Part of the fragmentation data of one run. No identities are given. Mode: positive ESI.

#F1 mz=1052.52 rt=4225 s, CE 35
over 50%: 735.349, 887.506 | 15 to 50%: 491.413, 788.500, 806.480 | up to 15%: 544.263, 570.287, 859.438, 1034.406, 1035.882

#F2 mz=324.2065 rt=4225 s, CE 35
over 50%: 268.151 | up to 15%: 212.185

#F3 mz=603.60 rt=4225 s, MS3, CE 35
over 50%: 265.312 | 15 to 50%: 247.347, 339.069, 511.639, 529.665 | up to 15%: 177.206, 303.716, 321.540, 411.598, 493.583

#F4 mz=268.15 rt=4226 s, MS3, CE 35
over 50%: 212.029 | up to 15%: 155.922, 182.974, 184.055, 252.205

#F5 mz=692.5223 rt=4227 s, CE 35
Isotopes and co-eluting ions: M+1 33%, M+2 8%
over 50%: 551.500 | up to 15%: 558.344, 561.190, 586.353, 607.537, 609.013, 637.463, 650.821, 675.454, 683.005

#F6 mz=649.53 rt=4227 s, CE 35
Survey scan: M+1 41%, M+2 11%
over 50%: 184.129 | 15 to 50%: 526.739, 595.894 | up to 15%: 207.223, 268.325, 501.315, 551.228, 566.441, 631.543, 633.348

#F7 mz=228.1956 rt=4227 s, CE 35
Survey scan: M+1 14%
over 50%: 175.150, 193.070, 210.226, 211.081 | up to 15%: 109.050, 110.950, 128.936, 132.953, 147.151, 151.055

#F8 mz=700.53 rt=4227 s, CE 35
over 50%: 364.278 | 15 to 50%: 337.286 | up to 15%: 445.024, 541.251, 559.641, 624.776, 634.495, 636.054, 640.429, 682.517

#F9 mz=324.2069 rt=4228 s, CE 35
over 50%: 268.156 | up to 15%: 212.069

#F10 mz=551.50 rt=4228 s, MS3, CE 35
over 50%: 239.120, 297.483 | 15 to 50%: 220.750

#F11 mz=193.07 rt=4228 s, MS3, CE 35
over 50%: 175.129 | up to 15%: 94.918, 108.875, 118.979, 121.017, 133.028, 135.154, 136.943, 147.015, 149.108

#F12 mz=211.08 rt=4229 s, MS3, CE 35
over 50%: 193.116 | 15 to 50%: 175.101 | up to 15%: 95.040, 121.009, 129.021, 132.976, 135.114, 147.091, 153.028, 169.129

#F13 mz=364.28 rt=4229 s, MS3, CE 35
over 50%: 266.373

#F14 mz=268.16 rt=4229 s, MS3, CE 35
over 50%: 212.046 | up to 15%: 184.056, 252.197

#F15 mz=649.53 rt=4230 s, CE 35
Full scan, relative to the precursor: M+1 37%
over 50%: 184.133 | 15 to 50%: 631.458 | up to 15%: 368.127, 423.356, 431.261, 521.198, 535.337, 591.110, 606.654, 632.293

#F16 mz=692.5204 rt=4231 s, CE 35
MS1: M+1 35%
over 50%: 551.666 | 15 to 50%: 551.001 | up to 15%: 223.127, 500.948, 511.481, 636.916, 649.615, 650.547, 674.717, 683.662

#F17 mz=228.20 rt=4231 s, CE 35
over 50%: 193.117, 211.170 | 15 to 50%: 175.072, 210.167 | up to 15%: 95.032, 109.059, 110.979, 129.045, 151.106, 155.031

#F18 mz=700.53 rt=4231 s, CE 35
over 50%: 364.360 | 15 to 50%: 337.403 | up to 15%: 198.080, 266.333, 393.761, 452.386, 537.468, 575.656, 664.520, 682.526

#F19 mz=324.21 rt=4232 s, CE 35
over 50%: 268.153 | up to 15%: 212.096

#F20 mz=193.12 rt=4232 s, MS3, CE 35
over 50%: 175.077 | up to 15%: 80.884, 94.782, 109.037, 118.974, 121.015, 135.150, 147.021, 149.022, 165.200

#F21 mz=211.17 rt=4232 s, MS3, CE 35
over 50%: 193.095 | 15 to 50%: 175.135 | up to 15%: 94.997, 109.116, 119.044, 120.933, 133.069, 135.137, 136.957, 151.074

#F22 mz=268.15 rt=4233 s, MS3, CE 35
over 50%: 212.099 | up to 15%: 166.058, 184.068, 252.240

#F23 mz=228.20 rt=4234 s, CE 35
over 50%: 175.124, 193.100, 211.075 | 15 to 50%: 210.233 | up to 15%: 97.017, 109.037, 119.078, 128.911, 133.088, 151.182

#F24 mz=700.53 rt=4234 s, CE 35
over 50%: 364.292 | 15 to 50%: 337.381 | up to 15%: 266.292, 284.719, 452.088, 569.295, 591.620, 649.917, 682.133, 683.430

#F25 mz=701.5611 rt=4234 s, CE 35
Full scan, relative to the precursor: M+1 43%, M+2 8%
over 50%: 364.381, 561.603, 684.765 | 15 to 50%: 266.333, 366.394, 380.215, 559.201, 666.932, 670.041, 683.945

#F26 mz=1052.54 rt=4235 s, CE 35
over 50%: 735.443, 887.544 | 15 to 50%: 491.318, 806.420, 965.135 | up to 15%: 623.459, 638.210, 788.569, 859.648, 906.485

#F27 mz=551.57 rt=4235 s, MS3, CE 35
over 50%: 238.982 | 15 to 50%: 249.173, 452.075, 499.351 | up to 15%: 211.118, 237.154, 267.170, 313.082

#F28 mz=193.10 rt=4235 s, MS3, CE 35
over 50%: 175.067 | up to 15%: 94.956, 105.081, 113.036, 119.032, 121.073, 133.070, 135.136, 147.077, 149.147

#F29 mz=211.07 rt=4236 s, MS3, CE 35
over 50%: 193.104 | 15 to 50%: 175.114 | up to 15%: 108.897, 110.940, 133.090, 134.970, 137.054, 147.041, 148.986, 150.933

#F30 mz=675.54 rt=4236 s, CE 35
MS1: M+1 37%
over 50%: 657.591 | 15 to 50%: 639.610, 643.853 | up to 15%: 278.198, 315.184, 434.167, 517.538, 534.774, 640.305, 652.225

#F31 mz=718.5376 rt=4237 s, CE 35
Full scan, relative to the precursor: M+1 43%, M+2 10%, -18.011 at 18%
over 50%: 577.509, 578.643 | up to 15%: 480.917, 621.350, 670.838, 701.320

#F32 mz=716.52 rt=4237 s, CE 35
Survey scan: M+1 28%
over 50%: 575.438 | up to 15%: 555.470, 576.041, 584.310, 611.486, 617.605, 627.060, 661.193, 667.004, 688.687

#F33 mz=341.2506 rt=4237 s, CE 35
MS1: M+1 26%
over 50%: 323.256 | up to 15%: 121.064, 142.834, 149.165, 161.002, 210.844, 231.122, 245.217, 247.276, 313.383

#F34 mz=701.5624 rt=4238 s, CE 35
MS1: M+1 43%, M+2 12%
over 50%: 338.164, 364.334, 366.374, 683.339 | 15 to 50%: 365.080, 561.222, 684.524, 685.443 | up to 15%: 638.239

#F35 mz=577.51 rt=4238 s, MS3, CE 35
over 50%: 239.084, 265.316 | 15 to 50%: 321.473, 323.580, 485.224, 503.289 | up to 15%: 246.932, 391.619, 461.665, 552.108

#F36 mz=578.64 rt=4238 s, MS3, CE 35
over 50%: 265.435, 322.300, 391.497 | 15 to 50%: 239.171, 266.143

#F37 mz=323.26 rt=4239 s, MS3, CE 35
over 50%: 305.178 | 15 to 50%: 149.136, 183.126, 245.184, 247.190, 265.313, 287.353, 307.154 | up to 15%: 121.145, 140.940

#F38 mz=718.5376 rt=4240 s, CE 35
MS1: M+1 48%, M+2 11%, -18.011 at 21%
over 50%: 577.553, 578.513 | up to 15%: 545.308, 671.113, 701.302

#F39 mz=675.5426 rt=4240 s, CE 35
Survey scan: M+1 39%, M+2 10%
over 50%: 657.289 | up to 15%: 300.835, 581.043, 583.091, 589.044, 605.958, 625.267, 639.649, 647.827, 658.056

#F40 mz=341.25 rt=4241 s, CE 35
over 50%: 323.242 | up to 15%: 108.976, 121.041, 133.045, 149.159, 157.107, 191.076, 267.109, 299.203, 305.305

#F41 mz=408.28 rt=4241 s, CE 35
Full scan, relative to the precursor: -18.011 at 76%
over 50%: 390.346 | 15 to 50%: 323.341, 337.364 | up to 15%: 247.260, 327.948, 341.346, 355.308, 359.217, 391.336, 399.362

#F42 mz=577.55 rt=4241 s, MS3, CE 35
over 50%: 247.501, 263.307, 297.375, 503.516 | 15 to 50%: 563.408

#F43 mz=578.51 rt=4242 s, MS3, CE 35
over 50%: 238.967, 247.324, 265.494, 266.334, 503.505 | 15 to 50%: 206.360, 297.343, 313.310, 322.476, 504.474

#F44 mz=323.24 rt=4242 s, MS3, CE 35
over 50%: 305.323 | 15 to 50%: 155.195, 197.022, 247.172, 281.331, 287.276 | up to 15%: 183.185, 193.155, 245.345, 267.307

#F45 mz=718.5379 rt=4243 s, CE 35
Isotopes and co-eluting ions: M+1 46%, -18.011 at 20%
over 50%: 577.577 | up to 15%: 576.508

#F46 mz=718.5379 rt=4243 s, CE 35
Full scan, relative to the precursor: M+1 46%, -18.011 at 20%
over 50%: 577.563, 578.577 | up to 15%: 681.160, 701.175

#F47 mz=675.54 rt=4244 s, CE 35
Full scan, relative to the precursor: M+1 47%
over 50%: 657.409 | 15 to 50%: 658.877 | up to 15%: 410.823, 512.859, 621.151, 625.882, 639.226, 639.877, 646.112, 658.247

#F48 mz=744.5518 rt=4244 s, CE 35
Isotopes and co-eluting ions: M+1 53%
over 50%: 604.653 | 15 to 50%: 603.795 | up to 15%: 419.038, 589.919, 602.595, 635.004, 647.647, 685.675, 692.478, 729.174

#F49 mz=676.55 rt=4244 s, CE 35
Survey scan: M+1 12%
over 50%: 486.594, 658.821 | 15 to 50%: 381.220, 399.389, 541.955, 545.071, 587.809, 623.771, 657.210 | up to 15%: 492.435

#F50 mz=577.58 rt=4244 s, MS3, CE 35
over 50%: 247.322, 265.170 | 15 to 50%: 220.759, 239.119, 340.403 | up to 15%: 257.625, 293.456, 339.224, 503.435, 521.512

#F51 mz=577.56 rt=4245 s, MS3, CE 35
over 50%: 239.195, 265.273, 350.299 | 15 to 50%: 247.473, 312.968

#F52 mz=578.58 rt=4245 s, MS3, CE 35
over 50%: 265.346, 298.134 | 15 to 50%: 179.332, 237.199, 238.169, 246.195, 250.832, 257.350, 266.475, 504.920

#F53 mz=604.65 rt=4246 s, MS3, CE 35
over 50%: 265.191, 337.193 | 15 to 50%: 247.174, 247.902, 266.236, 274.597

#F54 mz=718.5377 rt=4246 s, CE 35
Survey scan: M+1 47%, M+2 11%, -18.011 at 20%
over 50%: 577.514

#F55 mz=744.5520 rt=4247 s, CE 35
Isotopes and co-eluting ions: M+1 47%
over 50%: 603.623 | up to 15%: 480.378, 638.059

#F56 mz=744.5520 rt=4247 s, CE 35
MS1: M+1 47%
over 50%: 603.947, 604.701 | up to 15%: 308.336, 463.276, 478.344, 626.312, 707.172, 709.231, 727.490, 736.504

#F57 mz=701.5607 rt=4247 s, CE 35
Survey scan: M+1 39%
over 50%: 364.324, 365.322 | 15 to 50%: 338.394, 683.739 | up to 15%: 337.235, 363.200, 405.987, 481.957, 576.573, 682.582

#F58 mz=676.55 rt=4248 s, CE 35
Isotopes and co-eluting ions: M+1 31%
over 50%: 657.647, 658.529, 667.015 | 15 to 50%: 263.103, 424.985, 475.309, 575.107, 589.338, 594.463, 632.299

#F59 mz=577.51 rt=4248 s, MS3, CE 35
over 50%: 265.396 | 15 to 50%: 239.128, 247.344, 503.474 | up to 15%: 155.294, 237.287, 283.549, 303.345, 321.525, 340.294

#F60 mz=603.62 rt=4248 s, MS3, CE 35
over 50%: 265.231 | 15 to 50%: 247.117, 339.265 | up to 15%: 177.042, 229.213, 263.558, 279.274, 293.443, 321.259, 529.736

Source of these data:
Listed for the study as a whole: food metagenome, blank sample
MS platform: LTQ-FT (Thermo Fisher Scientific)
This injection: organism: food metagenome; food: Cheeses (processed)
Title: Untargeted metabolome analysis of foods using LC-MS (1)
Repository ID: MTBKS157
